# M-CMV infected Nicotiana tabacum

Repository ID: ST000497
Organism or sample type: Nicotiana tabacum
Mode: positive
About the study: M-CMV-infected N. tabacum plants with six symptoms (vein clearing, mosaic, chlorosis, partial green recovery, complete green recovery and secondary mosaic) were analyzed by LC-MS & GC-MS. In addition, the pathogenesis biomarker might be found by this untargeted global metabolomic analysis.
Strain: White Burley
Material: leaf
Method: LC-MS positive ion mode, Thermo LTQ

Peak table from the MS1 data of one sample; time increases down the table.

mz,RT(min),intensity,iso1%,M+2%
789.8,5.36,2.0e4,-,-
422.4,5.36,2.0e4,-,-
385.4,5.36,1.8e4,-,-
255.3,5.36,1.8e4,-,-
207.2,5.36,1.6e4,-,-
227.1,5.37,3.7e4,-,-
219.2,5.37,1.5e4,-,-
826.3,5.37,1.5e4,-,-
777.5,5.37,1.3e4,-,-
114.2,5.37,1.2e4,-,-
888.7,5.37,1.2e4,-,-
266.4,5.37,1.1e4,-,-
985.1,5.37,1.0e4,-,-
550.9,5.38,5.8e4,33,-
164.3,5.38,3.4e4,-,-
967.9,5.38,3.1e4,-,-
118.2,5.38,2.7e4,-,-
639.8,5.38,2.0e4,-,-
104.7,5.38,2.0e4,-,-
925.8,5.38,2.0e4,-,-
259.2,5.38,1.9e4,-,-
363.2,5.38,1.9e4,-,-
835.6,5.38,1.5e4,-,-
423.3,5.38,1.1e4,-,-
881.8,5.38,3.7e4,-,-
308.2,5.38,2.5e4,-,-
264.3,5.38,2.2e4,-,-
225.2,5.38,2.0e4,-,-
313.3,5.38,1.8e4,-,-
118.9,5.38,1.5e4,-,-
923.1,5.38,1.5e4,-,-
232.3,5.38,1.4e4,-,-
417.4,5.38,1.3e4,-,-
955.1,5.38,1.1e4,-,-
767.3,5.39,4.6e4,27,-
369.3,5.39,3.8e4,32,-
315.3,5.39,2.2e4,-,-
390.4,5.39,2.0e4,-,-
883.2,5.39,1.5e4,-,-
623.0,5.39,1.3e4,-,-
